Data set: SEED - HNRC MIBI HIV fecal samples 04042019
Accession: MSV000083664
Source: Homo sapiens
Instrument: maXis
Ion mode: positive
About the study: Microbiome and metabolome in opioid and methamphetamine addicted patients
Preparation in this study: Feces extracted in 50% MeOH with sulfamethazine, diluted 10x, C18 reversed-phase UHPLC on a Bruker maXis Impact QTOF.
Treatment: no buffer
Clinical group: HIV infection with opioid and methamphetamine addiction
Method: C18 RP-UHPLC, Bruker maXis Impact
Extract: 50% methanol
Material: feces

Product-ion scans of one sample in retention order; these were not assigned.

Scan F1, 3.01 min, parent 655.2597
ProductMz | height
--- | ---
129.102 | 4
173.130 | 3
183.149 | 2
200.143 | 2
415.251 | 3
635.280 | 8
636.277 | 2
653.326 | 2
655.260 | 100

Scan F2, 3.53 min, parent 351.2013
ProductMz | height
--- | ---
87.045 | 10
89.060 | 100
129.102 | 12
133.087 | 59
134.091 | 13
177.113 | 31

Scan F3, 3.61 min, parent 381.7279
ProductMz | height
--- | ---
89.059 | 61
133.087 | 100
180.104 | 23
238.068 | 31
364.131 | 25

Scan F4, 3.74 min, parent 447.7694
ProductMz | height
--- | ---
89.060 | 84
102.068 | 8
133.087 | 100
144.078 | 25
155.099 | 8
166.091 | 11
177.113 | 59
178.119 | 6
196.086 | 7
221.139 | 11
233.071 | 8
240.113 | 9
277.097 | 7
425.225 | 7

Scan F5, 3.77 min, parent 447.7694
ProductMz | height
--- | ---
87.046 | 7
89.060 | 76
90.061 | 9
120.081 | 8
133.087 | 100
134.091 | 11
144.077 | 15
166.091 | 9
177.114 | 44
221.138 | 13
233.072 | 8
265.166 | 7
277.101 | 11
425.723 | 7

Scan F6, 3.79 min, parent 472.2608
ProductMz | height
--- | ---
89.060 | 8
133.087 | 10
144.078 | 4
166.092 | 2
177.113 | 6
178.117 | 1
221.140 | 1
233.069 | 1
277.098 | 1
331.175 | 1
469.253 | 5
469.754 | 4
470.252 | 1
472.260 | 100

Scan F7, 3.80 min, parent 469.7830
ProductMz | height
--- | ---
73.029 | 5
89.060 | 78
90.065 | 5
102.069 | 7
124.082 | 8
133.087 | 100
134.090 | 9
144.078 | 28
166.091 | 9
177.114 | 57
188.106 | 5
221.141 | 18
233.073 | 5
344.176 | 10

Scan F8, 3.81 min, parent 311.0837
ProductMz | height
--- | ---
92.051 | 19
108.045 | 33
127.052 | 6
154.062 | 10
155.069 | 6
156.012 | 32
156.078 | 100
157.050 | 3
157.081 | 6
173.062 | 8
218.025 | 6
230.083 | 5
245.105 | 18
311.086 | 12

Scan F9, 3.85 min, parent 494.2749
ProductMz | height
--- | ---
89.060 | 5
133.087 | 8
134.090 | 1
144.078 | 3
166.092 | 2
177.114 | 5
188.104 | 1
221.141 | 1
277.100 | 1
435.219 | 1
491.265 | 4
491.767 | 3
492.267 | 1
494.274 | 100

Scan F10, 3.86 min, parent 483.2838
ProductMz | height
--- | ---
73.029 | 8
80.056 | 5
87.045 | 7
89.061 | 85
102.069 | 13
124.083 | 7
131.070 | 9
133.087 | 100
134.093 | 8
144.078 | 19
166.090 | 7
177.114 | 36
221.140 | 7
361.191 | 6

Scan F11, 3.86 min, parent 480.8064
ProductMz | height
--- | ---
80.055 | 8
89.061 | 81
102.068 | 22
124.082 | 13
133.087 | 100
134.091 | 7
144.079 | 11
146.096 | 8
166.091 | 8
175.099 | 5
177.114 | 48
178.118 | 5
221.139 | 9
462.210 | 6

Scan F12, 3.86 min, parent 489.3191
ProductMz | height
--- | ---
80.055 | 6
89.061 | 65
102.068 | 11
124.081 | 6
133.087 | 100
144.078 | 36
166.091 | 14
177.114 | 55
188.105 | 6
221.140 | 16
262.125 | 7
361.196 | 8
435.226 | 9
479.252 | 5

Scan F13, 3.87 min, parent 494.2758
ProductMz | height
--- | ---
87.045 | 1
89.061 | 10
120.082 | 2
133.088 | 8
144.078 | 4
166.092 | 2
177.114 | 5
178.117 | 1
221.140 | 2
265.167 | 1
491.265 | 5
491.769 | 3
492.267 | 1
494.275 | 100

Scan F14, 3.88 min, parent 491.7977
ProductMz | height
--- | ---
73.030 | 8
80.056 | 9
86.097 | 6
89.061 | 73
102.068 | 17
120.083 | 7
124.083 | 24
131.073 | 6
133.087 | 100
144.079 | 18
166.092 | 10
177.114 | 47
185.166 | 7
221.137 | 10

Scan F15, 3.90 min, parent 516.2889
ProductMz | height
--- | ---
89.061 | 6
133.087 | 6
134.090 | 1
144.079 | 4
166.092 | 2
177.114 | 4
188.105 | 1
221.142 | 1
513.281 | 3
513.782 | 2
514.281 | 1
516.289 | 100

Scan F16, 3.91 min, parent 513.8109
ProductMz | height
--- | ---
87.046 | 7
89.060 | 79
102.068 | 10
122.065 | 7
124.082 | 7
133.087 | 100
134.091 | 10
144.078 | 35
155.100 | 6
166.091 | 22
177.114 | 68
178.117 | 6
188.104 | 15
221.141 | 14

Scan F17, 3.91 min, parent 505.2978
ProductMz | height
--- | ---
80.055 | 5
87.045 | 7
89.061 | 73
90.064 | 5
102.068 | 12
124.082 | 10
131.071 | 6
133.087 | 100
134.091 | 10
144.078 | 15
146.096 | 6
155.100 | 7
177.113 | 43
221.142 | 9

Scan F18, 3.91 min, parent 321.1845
ProductMz | height
--- | ---
83.086 | 18
108.082 | 80
109.085 | 7
126.093 | 36
134.098 | 7
136.077 | 76
137.079 | 8
150.092 | 100
151.096 | 9
168.103 | 90
178.088 | 43
196.097 | 31
233.166 | 15
275.178 | 13

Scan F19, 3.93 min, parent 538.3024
ProductMz | height
--- | ---
89.060 | 4
133.087 | 7
134.091 | 1
144.078 | 4
166.092 | 2
177.114 | 4
221.141 | 2
535.294 | 2
535.795 | 2
536.295 | 1
538.302 | 100

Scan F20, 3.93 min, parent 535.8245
ProductMz | height
--- | ---
87.045 | 7
89.061 | 65
102.068 | 9
133.087 | 100
134.092 | 7
144.078 | 38
166.092 | 17
177.115 | 52
178.117 | 8
188.105 | 8
210.119 | 5
221.141 | 20
265.166 | 5
525.294 | 6

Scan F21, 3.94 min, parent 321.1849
ProductMz | height
--- | ---
83.087 | 14
108.082 | 64
109.087 | 7
126.092 | 23
136.077 | 52
137.080 | 7
150.093 | 100
151.097 | 9
168.104 | 78
178.088 | 50
196.098 | 14
233.166 | 14
239.181 | 9
261.160 | 13

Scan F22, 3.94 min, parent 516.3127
ProductMz | height
--- | ---
73.029 | 18
80.056 | 14
87.045 | 8
89.060 | 100
90.064 | 6
102.068 | 44
124.081 | 31
129.104 | 8
131.073 | 8
133.087 | 93
134.090 | 7
155.102 | 9
177.114 | 39
221.143 | 5

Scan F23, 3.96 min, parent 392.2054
ProductMz | height
--- | ---
92.050 | 9
108.046 | 19
120.082 | 11
127.124 | 2
129.071 | 4
146.098 | 5
156.013 | 100
157.016 | 8
158.010 | 4
200.146 | 2
202.161 | 7
237.200 | 3
241.103 | 8
392.204 | 5

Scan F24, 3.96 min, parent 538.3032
ProductMz | height
--- | ---
89.061 | 4
124.083 | 1
133.087 | 7
134.090 | 1
144.078 | 4
166.093 | 2
177.114 | 4
178.117 | 1
188.105 | 1
221.141 | 1
535.293 | 2
535.796 | 2
536.299 | 1
538.302 | 100

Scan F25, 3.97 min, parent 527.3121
ProductMz | height
--- | ---
86.098 | 11
87.045 | 20
89.061 | 100
102.068 | 18
124.081 | 17
131.071 | 11
133.087 | 88
144.079 | 35
146.100 | 10
155.099 | 8
166.093 | 8
177.114 | 61
221.141 | 18
265.168 | 8

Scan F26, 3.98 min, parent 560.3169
ProductMz | height
--- | ---
89.061 | 5
133.088 | 6
134.091 | 1
144.079 | 3
166.092 | 3
177.114 | 5
188.106 | 1
221.142 | 1
265.170 | 1
557.307 | 2
557.810 | 2
558.311 | 1
560.316 | 100

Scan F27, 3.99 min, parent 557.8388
ProductMz | height
--- | ---
87.045 | 6
89.061 | 68
102.068 | 8
122.065 | 5
131.071 | 5
133.087 | 100
134.090 | 6
144.079 | 44
166.092 | 24
177.114 | 59
188.106 | 11
221.140 | 22
265.169 | 6
309.193 | 5

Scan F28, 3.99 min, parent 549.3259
ProductMz | height
--- | ---
80.055 | 7
89.061 | 79
90.065 | 6
102.068 | 10
124.083 | 11
131.072 | 7
133.087 | 100
134.090 | 7
144.079 | 21
146.095 | 7
155.101 | 8
166.091 | 11
177.115 | 49
221.142 | 14

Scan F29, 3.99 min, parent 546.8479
ProductMz | height
--- | ---
80.056 | 6
87.045 | 7
89.061 | 69
90.064 | 5
102.069 | 7
124.082 | 7
131.072 | 6
133.088 | 100
144.078 | 22
155.100 | 5
166.093 | 8
177.115 | 44
221.141 | 14
243.123 | 6

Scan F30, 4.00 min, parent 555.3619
ProductMz | height
--- | ---
80.056 | 9
89.061 | 68
90.064 | 5
102.070 | 9
124.082 | 6
133.088 | 100
134.090 | 6
144.079 | 37
155.101 | 11
166.091 | 19
177.114 | 54
188.105 | 13
221.141 | 15
265.169 | 5

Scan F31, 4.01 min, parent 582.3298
ProductMz | height
--- | ---
89.061 | 4
133.087 | 6
144.078 | 3
166.092 | 2
177.114 | 3
188.106 | 1
210.119 | 1
221.141 | 1
579.320 | 3
579.823 | 1
580.321 | 1
582.330 | 100

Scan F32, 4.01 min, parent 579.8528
ProductMz | height
--- | ---
84.081 | 5
89.061 | 58
102.068 | 6
124.082 | 5
133.088 | 100
134.092 | 7
144.079 | 50
166.092 | 43
177.114 | 65
188.105 | 18
210.117 | 7
221.142 | 15
404.197 | 15
405.204 | 5

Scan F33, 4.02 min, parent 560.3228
ProductMz | height
--- | ---
73.029 | 6
80.055 | 7
87.046 | 6
89.061 | 47
90.065 | 4
102.069 | 12
124.081 | 21
129.103 | 3
133.087 | 62
134.092 | 6
146.095 | 7
155.100 | 6
177.114 | 22
560.316 | 100

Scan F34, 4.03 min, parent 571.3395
ProductMz | height
--- | ---
87.045 | 5
89.061 | 60
102.069 | 11
124.082 | 15
131.073 | 5
133.087 | 100
144.078 | 23
146.095 | 4
155.102 | 4
166.092 | 13
175.098 | 4
177.114 | 49
221.141 | 11
265.166 | 4

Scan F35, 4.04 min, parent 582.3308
ProductMz | height
--- | ---
87.045 | 1
89.061 | 5
122.065 | 1
133.088 | 7
144.079 | 3
166.093 | 2
177.115 | 5
178.116 | 1
188.104 | 1
221.140 | 1
435.230 | 1
579.319 | 2
579.826 | 2
582.331 | 100

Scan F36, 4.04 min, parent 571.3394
ProductMz | height
--- | ---
80.056 | 6
87.044 | 12
89.061 | 45
102.068 | 10
124.083 | 10
129.104 | 11
133.087 | 100
134.091 | 10
144.079 | 25
155.102 | 10
166.092 | 15
177.115 | 30
178.115 | 8
243.125 | 8

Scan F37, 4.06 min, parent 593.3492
ProductMz | height
--- | ---
89.061 | 11
133.088 | 12
144.079 | 3
166.091 | 3
177.115 | 8
343.170 | 62
344.178 | 100
345.183 | 24
346.184 | 3
468.255 | 22
469.263 | 18
470.268 | 8
591.327 | 5
593.342 | 36

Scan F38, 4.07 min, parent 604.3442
ProductMz | height
--- | ---
89.061 | 5
133.088 | 6
134.092 | 1
144.079 | 4
166.093 | 4
177.115 | 4
188.107 | 2
210.116 | 1
221.141 | 2
601.334 | 2
601.837 | 2
602.338 | 1
604.344 | 100

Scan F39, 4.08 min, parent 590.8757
ProductMz | height
--- | ---
89.061 | 4
133.087 | 5
177.115 | 2
343.171 | 63
344.178 | 100
345.181 | 17
466.240 | 3
468.257 | 22
469.263 | 18
470.270 | 6

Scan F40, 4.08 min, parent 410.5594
ProductMz | height
--- | ---
73.028 | 31
86.099 | 21
89.061 | 100
120.079 | 20
133.087 | 61
172.011 | 21
177.112 | 48
233.076 | 31
277.097 | 20
408.883 | 22

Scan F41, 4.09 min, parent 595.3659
ProductMz | height
--- | ---
126.095 | 2
166.091 | 4
180.107 | 2
343.176 | 11
344.183 | 27
345.191 | 60
346.194 | 13
468.263 | 4
469.270 | 4
470.279 | 100
471.282 | 31
472.285 | 5
593.350 | 9
595.366 | 77

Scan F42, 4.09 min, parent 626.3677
ProductMz | height
--- | ---
89.063 | 5
133.090 | 9
144.081 | 5
166.095 | 3
177.117 | 6
301.163 | 3
344.184 | 8
468.262 | 16
469.267 | 4
593.350 | 12
594.354 | 4
623.050 | 19
624.052 | 6
626.367 | 100

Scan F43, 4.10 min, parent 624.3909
ProductMz | height
--- | ---
89.062 | 3
133.089 | 4
177.117 | 3
393.981 | 3
468.263 | 4
476.008 | 2
478.004 | 4
540.021 | 11
558.034 | 4
593.351 | 3
622.047 | 100

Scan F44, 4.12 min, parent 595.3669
ProductMz | height
--- | ---
126.095 | 3
166.091 | 5
180.108 | 2
303.180 | 2
343.176 | 4
344.183 | 10
345.192 | 65
346.195 | 14
470.279 | 100
471.283 | 32
472.285 | 5
593.351 | 3
595.367 | 68

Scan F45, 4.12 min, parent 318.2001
ProductMz | height
--- | ---
91.057 | 25
100.078 | 10
117.073 | 14
127.054 | 45
129.073 | 14
131.089 | 20
140.057 | 100
141.060 | 7
143.090 | 5
157.106 | 15
171.100 | 26
197.098 | 13
214.125 | 32
271.152 | 7

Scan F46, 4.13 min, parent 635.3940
ProductMz | height
--- | ---
89.062 | 4
127.054 | 5
133.089 | 7
197.098 | 9
214.124 | 15
361.202 | 17
362.206 | 5
447.288 | 7
448.273 | 100
449.277 | 34
450.279 | 5
465.299 | 96
466.302 | 30
635.392 | 7

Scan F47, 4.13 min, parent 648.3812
ProductMz | height
--- | ---
89.062 | 6
133.089 | 9
134.093 | 1
144.082 | 7
166.094 | 6
177.117 | 6
188.109 | 2
210.124 | 1
221.146 | 2
232.135 | 1
645.369 | 3
645.872 | 2
646.369 | 1
648.381 | 100

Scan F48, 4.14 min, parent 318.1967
ProductMz | height
--- | ---
91.056 | 28
100.077 | 12
117.072 | 17
127.052 | 50
129.072 | 15
131.088 | 21
140.055 | 100
141.058 | 8
143.088 | 6
157.104 | 16
171.098 | 27
197.096 | 13
214.123 | 29
271.149 | 6

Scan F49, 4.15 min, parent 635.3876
ProductMz | height
--- | ---
100.077 | 5
127.054 | 5
197.096 | 8
214.122 | 17
252.180 | 5
361.200 | 16
447.282 | 6
448.268 | 100
449.272 | 32
450.272 | 4
465.294 | 92
466.297 | 27
467.304 | 4
635.386 | 7

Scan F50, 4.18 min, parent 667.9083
ProductMz | height
--- | ---
80.055 | 13
84.082 | 10
89.061 | 51
102.068 | 26
120.082 | 15
124.083 | 27
129.107 | 15
133.088 | 100
134.090 | 10
144.080 | 17
177.115 | 28
183.081 | 10
188.105 | 11
479.272 | 15

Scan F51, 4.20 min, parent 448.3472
ProductMz | height
--- | ---
128.071 | 18
161.134 | 4
255.214 | 2
273.225 | 4
430.335 | 100
431.339 | 32
432.342 | 5

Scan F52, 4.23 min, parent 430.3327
ProductMz | height
--- | ---
91.055 | 5
100.078 | 5
128.071 | 18
135.118 | 4
180.104 | 4
255.212 | 4
273.215 | 4
430.334 | 100

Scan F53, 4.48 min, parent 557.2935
ProductMz | height
--- | ---
84.079 | 4
156.010 | 17
200.143 | 6
202.160 | 6
216.140 | 4
228.104 | 3
257.099 | 2
274.105 | 4
334.129 | 3
371.144 | 7
386.185 | 9
387.184 | 4
431.249 | 3
557.293 | 100

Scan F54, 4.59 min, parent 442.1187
ProductMz | height
--- | ---
109.045 | 100
166.089 | 5
208.075 | 5
236.067 | 5
271.067 | 7
299.064 | 71
300.068 | 10
317.071 | 5
361.132 | 21
442.124 | 80

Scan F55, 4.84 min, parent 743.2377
ProductMz | height
--- | ---
69.034 | 4
102.067 | 5
110.070 | 5
113.061 | 6
129.099 | 7
155.097 | 4
215.142 | 6
743.241 | 100

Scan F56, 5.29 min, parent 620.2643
ProductMz | height
--- | ---
113.059 | 10
228.032 | 11
331.957 | 13
351.960 | 8
393.970 | 25
413.976 | 11
415.972 | 13
455.988 | 21
464.223 | 10
475.994 | 21
477.990 | 38
540.006 | 100
541.012 | 9
558.017 | 29

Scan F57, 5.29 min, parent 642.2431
ProductMz | height
--- | ---
113.060 | 4
468.187 | 3
486.206 | 5
512.184 | 3
642.245 | 100

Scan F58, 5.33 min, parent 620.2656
ProductMz | height
--- | ---
289.945 | 9
331.954 | 12
351.959 | 10
393.971 | 24
413.976 | 14
415.971 | 16
455.986 | 24
457.985 | 7
475.996 | 20
477.988 | 35
478.989 | 6
540.006 | 100
541.013 | 12
558.019 | 27

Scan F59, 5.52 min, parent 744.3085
ProductMz | height
--- | ---
69.033 | 15
113.059 | 35
271.094 | 7
288.117 | 40
289.120 | 7
352.078 | 43
353.083 | 8
354.093 | 7
437.168 | 25
570.255 | 6
571.246 | 14
588.270 | 100
589.269 | 43
590.271 | 16

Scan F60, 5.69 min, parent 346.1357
ProductMz | height
--- | ---
136.921 | 100
138.921 | 3
154.932 | 42
156.928 | 4
158.926 | 2
172.941 | 16
192.881 | 2
225.153 | 4
243.163 | 2
305.106 | 5
323.122 | 4
341.132 | 4

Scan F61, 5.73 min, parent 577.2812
ProductMz | height
--- | ---
142.939 | 22
308.144 | 2
311.126 | 100
312.130 | 11
313.124 | 5

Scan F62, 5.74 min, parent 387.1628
ProductMz | height
--- | ---
136.922 | 100
138.917 | 6
154.932 | 46
172.943 | 17
190.953 | 4
192.880 | 3
261.174 | 4
272.833 | 3
290.841 | 3
305.110 | 30
306.112 | 3
308.857 | 3
323.118 | 15
341.128 | 12

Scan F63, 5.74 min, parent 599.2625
ProductMz | height
--- | ---
133.086 | 2
142.938 | 19
311.127 | 100
312.131 | 13
313.125 | 7
599.266 | 7

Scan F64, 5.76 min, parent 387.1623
ProductMz | height
--- | ---
136.921 | 100
138.918 | 2
154.932 | 41
172.942 | 18
190.953 | 4
192.880 | 3
210.893 | 3
225.154 | 2
272.838 | 4
305.109 | 22
307.107 | 2
323.121 | 16
341.131 | 13
359.142 | 3

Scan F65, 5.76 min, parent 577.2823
ProductMz | height
--- | ---
142.939 | 24
311.126 | 100
312.129 | 15
313.125 | 4

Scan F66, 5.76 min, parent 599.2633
ProductMz | height
--- | ---
142.938 | 18
144.935 | 3
311.126 | 100
312.129 | 20
313.124 | 11
329.136 | 3
599.260 | 6

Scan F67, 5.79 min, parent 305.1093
ProductMz | height
--- | ---
136.921 | 100
138.913 | 4
154.931 | 32
172.940 | 12
190.953 | 5
259.161 | 3
302.310 | 4
303.301 | 6

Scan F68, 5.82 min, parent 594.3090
ProductMz | height
--- | ---
142.939 | 20
256.872 | 4
274.880 | 3
292.894 | 2
311.126 | 100
312.128 | 10
313.125 | 3
329.138 | 2
425.060 | 3
443.067 | 3
544.316 | 3

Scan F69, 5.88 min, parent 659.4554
ProductMz | height
--- | ---
149.133 | 5
161.132 | 4
175.146 | 6
195.136 | 5
215.180 | 6
247.171 | 5
321.259 | 5
337.252 | 8
339.267 | 7
355.263 | 19
357.279 | 100
358.282 | 26
373.272 | 7
610.362 | 5

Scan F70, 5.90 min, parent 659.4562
ProductMz | height
--- | ---
161.131 | 6
195.137 | 9
215.179 | 5
247.169 | 9
311.125 | 18
337.252 | 9
339.268 | 6
355.262 | 21
356.268 | 6
357.279 | 100
358.284 | 33
373.274 | 11
610.362 | 9
610.857 | 5

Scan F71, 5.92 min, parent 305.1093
ProductMz | height
--- | ---
136.921 | 100
138.917 | 6
154.933 | 41
172.943 | 26
190.955 | 8
225.153 | 11
241.149 | 4
305.111 | 4

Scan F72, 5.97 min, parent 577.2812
ProductMz | height
--- | ---
142.938 | 18
308.146 | 2
311.126 | 100
312.129 | 17
313.123 | 2
444.121 | 13
445.128 | 3
460.187 | 7
536.170 | 27
537.174 | 12
538.183 | 2

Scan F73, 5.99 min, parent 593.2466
ProductMz | height
--- | ---
142.939 | 12
256.872 | 3
274.881 | 2
292.893 | 2
311.127 | 100
312.132 | 13
313.123 | 3
425.055 | 4
443.075 | 4

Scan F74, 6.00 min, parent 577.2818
ProductMz | height
--- | ---
142.939 | 26
311.126 | 100
312.130 | 15
313.126 | 8
329.134 | 4
407.116 | 3
444.123 | 14
445.123 | 3
459.188 | 6
460.186 | 5
507.199 | 2
536.174 | 23
537.177 | 14
538.185 | 2

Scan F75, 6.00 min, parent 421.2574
ProductMz | height
--- | ---
112.048 | 4
127.036 | 12
154.966 | 6
295.091 | 7
421.257 | 100

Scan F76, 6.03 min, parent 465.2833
ProductMz | height
--- | ---
220.873 | 3
419.220 | 4
463.173 | 6
463.269 | 11
465.284 | 100

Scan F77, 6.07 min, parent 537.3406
ProductMz | height
--- | ---
250.102 | 22
276.079 | 6
276.118 | 16
292.150 | 24
318.130 | 8
318.168 | 6
362.153 | 4
380.165 | 24
406.146 | 7
422.213 | 57
423.216 | 8
448.193 | 30
449.194 | 5
537.340 | 100

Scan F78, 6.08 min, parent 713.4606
ProductMz | height
--- | ---
713.460 | 100

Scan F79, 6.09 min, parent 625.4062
ProductMz | height
--- | ---
393.981 | 2
455.996 | 2
476.004 | 2
478.001 | 3
540.018 | 8
541.019 | 2
558.027 | 3
622.042 | 74
623.045 | 17
625.405 | 100

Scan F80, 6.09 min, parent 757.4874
ProductMz | height
--- | ---
133.089 | 1
757.487 | 100

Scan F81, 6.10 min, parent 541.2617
ProductMz | height
--- | ---
89.061 | 55
133.089 | 98
144.080 | 45
177.116 | 55
250.109 | 36
349.191 | 38
380.174 | 45
393.219 | 43
422.221 | 100
437.244 | 61
448.202 | 68
481.273 | 73
525.299 | 55
539.297 | 46

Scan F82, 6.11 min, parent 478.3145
ProductMz | height
--- | ---
89.065 | 11
133.094 | 11
147.090 | 9
177.123 | 4
191.120 | 3
305.178 | 5
349.206 | 5
393.236 | 5
437.263 | 7
451.259 | 3
465.276 | 3
475.305 | 7
475.806 | 5
478.313 | 100

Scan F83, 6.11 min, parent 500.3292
ProductMz | height
--- | ---
89.065 | 8
133.094 | 10
147.090 | 5
177.124 | 5
191.119 | 3
305.177 | 3
349.207 | 4
393.235 | 3
437.264 | 6
481.292 | 5
495.287 | 4
497.318 | 5
497.820 | 4
500.327 | 100

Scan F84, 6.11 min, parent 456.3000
ProductMz | height
--- | ---
89.065 | 20
133.095 | 21
147.089 | 20
173.107 | 7
177.123 | 6
191.119 | 10
261.147 | 6
305.176 | 8
393.235 | 10
437.266 | 7
451.258 | 6
453.289 | 12
453.792 | 10
456.298 | 100

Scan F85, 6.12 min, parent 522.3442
ProductMz | height
--- | ---
89.065 | 7
133.094 | 10
147.090 | 4
177.123 | 4
191.119 | 2
349.206 | 3
393.235 | 4
437.264 | 4
451.260 | 2
481.293 | 5
495.287 | 3
519.334 | 4
519.835 | 4
522.342 | 100

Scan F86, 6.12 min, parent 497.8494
ProductMz | height
--- | ---
89.065 | 77
133.094 | 100
147.090 | 46
173.108 | 18
177.124 | 38
191.119 | 26
259.222 | 13
305.177 | 22
349.208 | 26
393.235 | 29
437.263 | 38
451.261 | 15
481.293 | 37
495.288 | 27

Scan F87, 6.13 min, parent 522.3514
ProductMz | height
--- | ---
89.066 | 8
133.096 | 11
144.087 | 3
147.091 | 5
177.125 | 4
191.122 | 2
349.209 | 3
393.240 | 3
437.269 | 5
481.299 | 6
495.292 | 2
519.340 | 4
519.841 | 4
522.348 | 100

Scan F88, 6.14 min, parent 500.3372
ProductMz | height
--- | ---
89.066 | 8
133.096 | 11
144.088 | 2
147.092 | 6
177.125 | 5
191.122 | 3
349.211 | 3
393.239 | 4
437.269 | 6
481.299 | 6
495.294 | 4
497.324 | 5
497.827 | 4
500.333 | 100

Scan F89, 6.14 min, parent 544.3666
ProductMz | height
--- | ---
89.066 | 6
133.096 | 8
144.088 | 3
147.092 | 2
177.125 | 4
349.209 | 2
393.239 | 3
437.267 | 3
481.297 | 4
525.328 | 4
539.325 | 3
541.354 | 3
541.855 | 3
544.363 | 100

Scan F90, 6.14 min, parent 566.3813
ProductMz | height
--- | ---
89.067 | 6
133.096 | 9
144.088 | 3
147.092 | 2
166.102 | 2
177.126 | 4
393.239 | 2
437.269 | 3
481.298 | 4
525.329 | 4
539.324 | 2
563.368 | 3
563.868 | 2
566.378 | 100

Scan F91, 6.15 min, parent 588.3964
ProductMz | height
--- | ---
89.066 | 5
133.095 | 9
144.087 | 3
166.103 | 2
177.125 | 4
393.239 | 2
437.270 | 3
481.298 | 3
525.328 | 4
569.358 | 4
583.354 | 2
585.383 | 3
585.884 | 2
588.392 | 100
